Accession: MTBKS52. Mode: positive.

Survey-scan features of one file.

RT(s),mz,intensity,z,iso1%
199,171.993,1.1e1,-,-
199,171.063,1.3e1,-,-
200,100.510,1.3e1,-,-
200,261.146,4.4e1,-,-
201,115.968,2.3e1,-,-
201,222.114,2.0e1,-,-
201,112.960,1.9e1,-,-
202,159.966,1.5e1,-,-
203,524.730,1.8e1,-,-
203,128.955,6.4e1,-,-
204,599.153,2.8e1,-,-
204,117.934,1.3e1,-,-
204,141.956,5.8e1,1,11
205,171.993,1.5e1,-,-
206,114.970,1.7e1,-,-
207,147.043,2.1e1,-,-
207,169.977,1.8e1,-,-
209,115.964,1.9e1,-,-
210,143.964,1.7e1,-,-
210,128.952,6.6e1,-,-
210,182.974,2.0e1,-,-
211,186.958,4.0e1,-,-
211,111.985,1.8e1,-,-
212,117.933,1.3e1,-,-
213,127.074,1.3e1,-,-
213,139.987,1.1e1,-,-
213,743.193,1.8e1,-,-
214,279.140,3.5e1,-,-
214,117.096,2.5e1,-,-
214,112.960,1.7e1,-,-
215,112.015,2.1e1,-,-
215,171.992,1.8e1,-,-
215,241.883,1.1e1,-,-
215,159.965,1.9e1,-,-
215,145.930,1.5e1,-,-
215,114.969,1.3e1,-,-
216,145.925,1.2e1,-,-
216,563.145,5.8e1,-,-
216,186.954,3.9e1,-,-
216,338.545,3.0e1,-,-
217,584.166,5.6e1,-,-
218,110.017,1.5e1,-,-
219,169.979,1.6e1,-,-
219,141.961,5.8e1,-,-
220,100.506,1.6e1,-,-
221,209.146,2.2e1,-,-
221,112.959,1.4e1,-,-
222,117.938,1.2e1,-,-
222,186.959,5.0e1,-,-
223,141.957,4.2e1,-,-
224,114.971,1.8e1,-,-
224,112.015,1.7e1,-,-
225,186.955,5.8e1,-,-
225,158.003,1.1e1,-,-
226,265.155,4.7e1,-,-
226,409.189,1.9e1,-,-
226,171.995,1.7e1,-,-
227,339.547,2.1e1,-,-
227,1183.283,3.2e1,-,-
227,1795.342,3.1e1,-,-
227,924.110,2.7e1,-,-
227,406.164,2.1e1,-,-
227,339.054,2.0e1,-,-
228,338.546,5.0e1,-,-
228,1218.226,2.6e1,-,-
228,609.615,2.5e1,-,-
228,678.058,1.4e1,-,-
228,635.549,1.2e1,-,-
228,583.685,4.2e1,-,-
228,675.076,3.8e1,-,-
228,318.035,2.8e1,2,50
228,925.138,2.4e1,-,-
228,619.115,1.7e1,-,-
228,679.074,1.6e1,-,-
229,340.540,1.5e1,-,-
230,111.983,1.7e1,-,-
230,114.969,1.3e1,-,-
231,680.073,3.6e1,-,-
232,141.960,5.1e1,-,-
232,600.107,4.7e1,1,50
233,587.135,5.9e1,-,-
233,528.023,2.0e1,-,-
233,660.083,1.1e1,-,-
234,186.958,4.5e1,-,-
234,233.087,5.5e1,-,-
234,463.182,2.9e1,-,-
235,328.040,2.1e1,-,-
235,644.162,2.1e1,-,-
235,209.155,5.8e1,-,-
235,411.201,2.0e1,-,-
235,334.036,1.1e1,-,-
236,333.039,2.6e1,-,-
236,447.094,1.8e1,-,-
236,609.155,2.8e1,-,-
237,351.157,1.2e1,-,-
237,787.196,2.2e1,-,-
238,640.273,2.1e1,-,-
238,171.990,1.8e1,-,-
238,141.960,5.1e1,-,-
239,169.973,2.0e1,-,-
239,112.016,1.8e1,-,-
239,115.968,1.8e1,-,-
240,159.961,1.8e1,-,-
240,110.018,1.6e1,-,-
240,114.973,1.2e1,-,-
241,337.054,5.9e1,-,-
241,169.980,1.6e1,-,-
242,442.121,5.5e1,-,-
242,653.305,2.9e1,-,-
242,111.983,1.9e1,-,-
242,156.966,1.2e1,-,-
242,139.987,1.2e1,-,-
243,591.609,6.7e1,-,-
243,330.550,4.4e1,-,-
243,708.055,2.1e1,-,-
243,901.124,2.1e1,-,-
244,589.139,1.7e1,-,-
244,1153.293,1.6e1,-,-
244,636.071,1.3e1,-,-
244,1151.291,3.2e1,-,-
245,727.214,6.1e1,-,-
245,436.012,5.0e1,-,-
246,293.069,4.4e1,-,-
246,612.162,2.5e1,-,-
247,151.040,5.5e1,-,-
247,548.022,1.5e1,-,-
248,115.972,1.1e1,-,-
248,114.973,1.2e1,-,-
249,588.121,2.0e1,-,-
249,310.036,3.5e1,-,-
249,593.116,3.4e1,-,-
250,548.152,5.8e1,-,-
250,1182.209,5.7e1,1,111
250,330.549,4.8e1,-,-
250,592.604,3.1e1,-,-
250,665.092,2.9e1,-,-
250,619.065,6.6e1,-,-
250,664.070,5.2e1,-,-
250,100.509,1.4e1,-,-
251,159.100,2.3e1,-,-
252,181.049,5.3e1,-,-
252,115.966,2.1e1,-,-
252,112.015,1.6e1,-,-
253,110.016,1.1e1,-,-
253,617.142,3.1e1,-,-
254,114.972,1.4e1,-,-
254,159.966,1.4e1,-,-
254,171.995,1.2e1,-,-
255,141.961,5.1e1,-,-
255,237.193,5.0e1,-,-
255,611.155,3.2e1,-,-
255,171.991,1.5e1,-,-
256,115.962,1.8e1,-,-
257,650.082,4.7e1,-,-
257,651.082,4.7e1,-,-
257,145.929,1.6e1,-,-
257,326.039,1.5e1,-,-
258,597.417,3.2e1,-,-
258,653.066,1.7e1,-,-
259,279.168,2.5e1,-,-
260,111.984,2.5e1,-,-
260,112.961,2.0e1,-,-
261,186.959,4.4e1,-,-
261,235.184,3.8e1,-,-
261,481.217,3.6e1,-,-
261,110.017,1.5e1,-,-
262,611.166,2.6e1,-,-
263,179.069,6.5e1,-,-
263,339.072,2.2e1,-,-
263,611.152,2.1e1,-,-
263,518.208,1.5e1,-,-
263,128.952,6.2e1,-,-
263,566.161,4.5e1,-,-
263,105.033,3.8e1,-,-
263,171.990,1.3e1,-,-
264,665.082,2.7e1,-,-
264,143.105,2.0e1,-,-
265,840.124,5.8e1,-,-
265,809.181,4.3e1,-,-
265,1302.256,4.1e1,-,-
265,801.186,3.7e1,1,41
265,841.121,6.0e1,-,-
265,819.194,5.8e1,-,-
265,577.147,2.4e1,-,-
265,842.146,2.0e1,-,-
265,1304.272,1.9e1,-,-
265,657.160,1.2e1,-,-
266,159.971,2.0e1,-,-
267,156.975,2.3e1,-,-
267,182.966,1.7e1,-,-
268,579.177,4.3e1,-,-
268,611.166,2.1e1,-,-
268,110.021,1.5e1,-,-
269,483.247,5.2e1,-,-
269,736.730,2.1e1,-,-
269,580.171,1.8e1,-,-
269,158.007,1.2e1,-,-
270,141.959,5.9e1,-,-
271,115.964,2.2e1,-,-
271,514.908,2.1e1,-,-
